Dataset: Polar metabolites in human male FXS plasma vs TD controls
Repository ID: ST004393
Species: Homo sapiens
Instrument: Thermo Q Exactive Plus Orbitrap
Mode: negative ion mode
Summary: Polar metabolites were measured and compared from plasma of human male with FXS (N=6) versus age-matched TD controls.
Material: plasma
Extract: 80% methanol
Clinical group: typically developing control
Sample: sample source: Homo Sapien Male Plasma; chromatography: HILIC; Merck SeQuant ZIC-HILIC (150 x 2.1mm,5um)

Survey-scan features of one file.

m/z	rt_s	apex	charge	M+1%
89.036	498	8.1e4	-	-
238.072	498	7.8e4	-	-
138.055	498	7.4e4	-	-
165.066	498	7.0e4	-	-
306.077	498	7.0e4	-	-
271.094	498	6.5e4	-	-
171.077	499	6.2e5	-	-
467.010	499	5.2e5	1	22
194.905	499	3.6e5	-	-
216.064	499	3.3e5	-	-
266.088	499	3.3e5	-	-
190.035	499	3.3e5	-	-
197.056	499	2.6e5	-	-
139.006	499	2.6e5	-	-
193.035	499	2.4e5	-	-
275.023	499	2.1e5	1	10
135.011	499	2.1e5	-	-
319.104	499	1.9e5	-	-
336.899	499	1.7e5	1	16
261.109	499	1.7e5	-	-
94.976	499	1.7e5	-	-
257.078	499	1.5e5	-	-
177.040	499	1.4e5	-	-
155.045	499	1.3e5	-	-
395.131	499	1.3e5	-	-
236.077	499	1.3e5	-	-
267.072	499	1.2e5	-	-
180.033	499	8.9e4	-	-
145.013	499	8.8e4	-	-
144.066	499	8.8e4	-	-
449.000	499	8.7e4	-	-
169.061	499	8.1e4	-	-
369.083	499	7.2e4	-	-
485.134	499	6.6e4	-	-
141.066	499	6.6e4	-	-
175.024	499	6.6e4	-	-
343.995	500	7.3e5	1	11
371.022	500	1.3e5	-	-
293.045	500	1.3e5	-	-
484.880	500	1.3e5	1	27
497.083	500	1.1e5	-	-
454.045	500	8.0e4	-	-
466.869	500	7.5e4	-	-
293.099	500	6.7e4	-	-
170.996	501	4.9e5	-	-
135.944	501	4.9e5	-	-
152.001	501	4.9e5	-	-
297.153	501	4.7e5	1	19
339.200	501	4.3e5	-	-
265.148	501	3.4e5	1	12
191.019	501	3.2e5	-	-
137.939	501	2.1e5	-	-
342.998	501	2.0e5	-	-
272.078	501	1.5e5	1	9
168.029	501	1.5e5	-	-
377.002	501	1.3e5	-	-
103.002	501	1.2e5	-	-
143.070	501	1.0e5	-	-
248.080	501	9.8e4	-	-
299.025	501	8.2e4	-	-
250.039	501	7.0e4	-	-
305.099	501	2.8e5	-	-
232.028	501	2.3e5	-	-
254.067	501	1.9e5	-	-
236.056	501	1.4e5	-	-
231.062	501	7.0e4	-	-
122.975	502	3.1e5	-	-
475.100	502	2.4e5	1	23
136.990	502	8.5e4	-	-
447.038	502	2.3e5	-	-
93.033	504	6.0e5	-	-
545.105	504	3.1e5	-	-
429.027	504	8.8e4	-	-
267.066	505	1.2e5	-	-
271.058	505	1.0e5	-	-
603.260	505	1.1e5	-	-
617.276	505	1.0e5	-	-
671.147	505	9.7e4	-	-
509.094	505	7.0e4	-	-
184.062	506	2.6e5	-	-
177.077	506	1.9e5	-	-
94.992	506	1.4e5	-	-
123.044	506	1.4e5	-	-
291.131	507	2.0e5	-	-
118.040	508	7.3e5	-	-
351.050	508	7.0e5	1	14
134.035	508	6.8e5	-	-
136.050	508	6.6e5	-	-
159.067	508	6.6e5	-	-
163.062	508	5.9e5	-	-
171.067	508	5.8e5	-	-
120.055	508	5.5e5	-	-
82.040	508	5.2e5	-	-
147.067	508	4.7e5	-	-
133.051	508	4.4e5	-	-
124.050	508	4.2e5	-	-
110.035	508	4.1e5	-	-
162.066	508	4.1e5	-	-
186.078	508	4.1e5	-	-
175.062	508	4.0e5	-	-
150.066	508	3.9e5	-	-
189.077	508	3.9e5	-	-
86.023	508	3.4e5	-	-
149.046	508	3.3e5	-	-
328.844	508	2.8e5	-	-
174.040	508	2.7e5	-	-
173.082	508	2.5e5	-	-
138.066	508	2.4e5	-	-
187.062	508	2.4e5	-	-
210.078	508	2.4e5	-	-
228.089	508	2.3e5	-	-
193.072	508	2.3e5	-	-
123.019	508	1.6e5	-	-
108.055	508	1.6e5	-	-
135.055	508	1.5e5	-	-
158.046	508	1.5e5	-	-
116.024	508	1.3e5	-	-
243.062	508	1.3e5	-	-
138.030	508	1.2e5	-	-
233.077	508	1.1e5	-	-
540.119	508	1.0e5	-	-
462.068	508	2.0e5	-	-
674.043	508	1.6e5	-	-
105.045	509	6.7e5	-	-
130.040	509	6.2e5	-	-
157.097	509	4.9e5	-	-
261.073	509	4.9e5	-	-
291.241	509	4.6e5	-	-
328.970	509	3.9e5	-	-
291.120	509	3.8e5	-	-
291.034	509	3.7e5	-	-
201.088	509	3.6e5	-	-
289.068	509	2.9e5	-	-
172.062	509	2.8e5	-	-
329.096	509	2.3e5	-	-
171.138	509	1.9e5	-	-
291.115	509	3.7e5	-	-
329.068	509	3.2e5	-	-
496.046	511	6.3e5	-	-
82.258	511	5.8e5	-	-
348.004	511	4.8e5	-	-
187.072	511	4.2e5	-	-
165.514	511	2.5e5	-	-
97.180	511	2.4e5	-	-
80.120	511	1.8e5	-	-
283.014	511	1.6e5	-	-
337.020	511	6.3e5	-	-
621.122	511	5.6e5	-	-
486.562	511	4.6e5	2	62
329.074	511	3.4e5	-	-
352.015	511	1.5e5	-	-
200.995	512	6.6e5	-	-
72.771	512	6.3e5	-	-
254.993	512	5.4e5	-	-
164.938	512	4.4e5	-	-
973.129	512	4.3e5	-	-
329.063	512	4.3e5	-	-
332.028	512	4.2e5	-	-
228.990	512	3.9e5	-	-
283.025	512	3.9e5	-	-
203.103	512	3.6e5	-	-
328.992	512	3.6e5	-	-
73.230	512	3.6e5	-	-
73.342	512	3.5e5	-	-
369.010	512	3.2e5	-	-
333.039	512	2.6e5	-	-
216.990	512	2.0e5	-	-
701.008	512	1.6e5	-	-
257.022	512	1.5e5	-	-
256.001	512	5.3e5	-	-
329.532	512	4.6e5	-	-
301.035	512	2.2e5	-	-
240.990	512	2.1e5	-	-
496.547	512	2.0e5	-	-
239.035	512	1.8e5	-	-
240.042	512	1.4e5	-	-
369.061	513	5.3e5	-	-
159.113	513	4.6e5	-	-
156.523	513	4.5e5	-	-
168.006	513	3.7e5	-	-
114.055	513	3.7e5	-	-
723.073	513	3.2e5	-	-
77.296	513	2.2e5	-	-
212.959	513	1.9e5	-	-
233.078	513	1.5e5	-	-
291.033	514	4.9e5	-	-
269.009	514	4.0e5	-	-
244.001	514	3.9e5	-	-
256.014	514	3.5e5	-	-
272.033	514	3.5e5	-	-
667.057	514	2.8e5	-	-
670.058	514	2.4e5	-	-
248.097	514	1.9e5	-	-
385.991	514	1.3e5	-	-
681.051	515	4.8e5	-	-
108.019	515	3.6e5	-	-
291.057	515	3.5e5	-	-
290.921	515	3.5e5	-	-
93.008	515	2.2e5	-	-
169.975	515	1.4e5	-	-
